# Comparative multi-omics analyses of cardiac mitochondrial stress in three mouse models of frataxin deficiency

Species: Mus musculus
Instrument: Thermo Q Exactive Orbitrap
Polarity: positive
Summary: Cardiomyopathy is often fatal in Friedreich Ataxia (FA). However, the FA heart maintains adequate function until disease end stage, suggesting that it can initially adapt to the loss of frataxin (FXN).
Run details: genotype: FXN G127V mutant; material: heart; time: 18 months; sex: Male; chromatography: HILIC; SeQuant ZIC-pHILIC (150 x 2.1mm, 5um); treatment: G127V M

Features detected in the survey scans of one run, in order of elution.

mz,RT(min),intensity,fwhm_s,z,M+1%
503.056,12.81,2.7e4,9,-,-
480.936,12.81,2.4e4,10,-,-
262.140,12.83,1.3e5,14,-,-
565.031,12.85,4.1e4,13,-,-
305.001,12.88,1.1e5,21,-,-
543.049,12.88,8.9e4,14,-,-
521.067,12.88,8.8e4,14,-,-
306.095,12.88,6.8e4,19,-,-
166.051,12.88,6.7e4,99,-,-
127.039,12.88,4.5e4,20,-,-
290.146,12.88,4.3e4,14,-,-
130.123,12.88,3.1e4,342,-,-
500.957,12.88,2.9e4,13,-,-
304.162,12.88,2.5e4,9,-,-
478.960,12.90,4.2e4,19,-,-
219.005,12.90,4.2e4,15,-,-
266.042,12.90,3.3e4,13,-,-
322.090,12.90,3.1e4,14,-,-
402.978,12.92,1.2e5,18,-,-
273.037,12.92,4.6e4,17,-,-
631.150,12.94,7.9e4,14,-,-
305.080,12.94,4.1e4,16,-,-
276.155,12.94,3.2e4,13,-,-
424.960,12.94,2.5e4,16,-,-
114.063,12.96,3.0e4,20,-,-
221.150,12.96,2.8e4,15,-,-
199.108,12.99,4.0e4,376,-,-
436.866,13.01,5.8e4,44,-,-
313.030,13.01,4.7e4,15,-,-
297.917,13.05,4.5e4,17,-,-
438.855,13.05,4.3e4,35,-,-
158.922,13.05,3.8e4,36,-,-
240.925,13.07,1.4e5,39,-,-
427.096,13.07,1.0e5,13,-,-
379.916,13.07,5.5e4,24,-,-
243.074,13.07,5.4e4,31,-,-
460.837,13.07,5.4e4,21,-,-
452.844,13.07,5.3e4,39,-,-
360.884,13.07,5.2e4,21,-,-
151.626,13.07,4.9e4,13,-,-
203.007,13.07,4.6e4,46,-,-
275.935,13.07,3.8e4,50,-,-
458.847,13.07,3.3e4,17,-,-
449.077,13.07,3.1e4,11,-,-
316.961,13.10,9.8e4,50,-,-
395.894,13.10,4.9e4,26,-,-
158.118,13.10,3.0e4,354,-,-
458.862,13.10,2.4e4,18,-,-
183.975,13.12,1.3e5,39,-,-
380.858,13.12,4.9e4,22,-,-
262.907,13.16,1.9e5,22,-,-
300.984,13.16,7.1e4,50,-,-
688.138,13.16,6.1e4,16,-,-
190.098,13.16,4.6e4,81,-,-
382.866,13.16,4.2e4,18,-,-
114.062,13.16,3.7e4,72,-,-
474.825,13.16,3.0e4,14,-,-
301.152,13.18,2.5e5,21,1,12
160.076,13.18,6.5e4,113,-,-
390.912,13.20,3.0e4,12,-,-
214.029,13.20,2.8e4,12,-,-
178.993,13.23,9.2e4,14,-,-
296.002,13.23,5.1e4,13,-,-
311.979,13.23,4.9e4,14,-,-
255.029,13.23,4.8e4,15,-,-
298.952,13.23,2.9e4,10,-,-
374.934,13.23,2.8e4,12,-,-
258.046,13.23,2.7e4,10,-,-
354.941,13.23,2.5e4,10,-,-
506.007,13.25,5.8e4,13,-,-
293.009,13.25,2.6e4,6,-,-
106.086,13.25,2.5e4,298,-,-
103.087,13.27,1.2e5,413,-,-
416.374,13.27,8.3e4,169,1,28
284.197,13.27,5.5e4,42,-,-
617.101,13.27,4.3e4,21,-,-
727.124,13.27,4.2e4,12,-,-
122.086,13.27,2.5e4,14,-,-
122.078,13.27,2.4e4,42,-,-
408.029,13.27,2.4e4,12,-,-
177.102,13.29,3.3e4,114,-,-
152.057,13.31,2.7e5,17,-,-
147.113,13.31,1.4e5,21,-,-
173.092,13.31,2.5e4,311,-,-
291.702,13.33,4.9e4,9,-,-
365.069,13.35,2.3e5,17,1,20
142.050,13.35,3.6e4,353,-,-
322.090,13.35,3.6e4,10,-,-
366.096,13.35,3.3e4,10,-,-
584.089,13.38,3.4e5,14,1,16
405.009,13.38,2.3e5,16,1,11
624.095,13.38,1.7e5,12,1,19
284.053,13.38,1.2e5,14,-,-
646.078,13.38,1.1e5,12,1,16
266.042,13.38,8.4e4,14,-,-
193.144,13.38,5.1e4,378,-,-
306.095,13.38,4.8e4,12,-,-
140.011,13.40,1.9e5,16,-,-
422.036,13.40,1.7e5,21,1,12
260.053,13.40,1.0e5,14,-,-
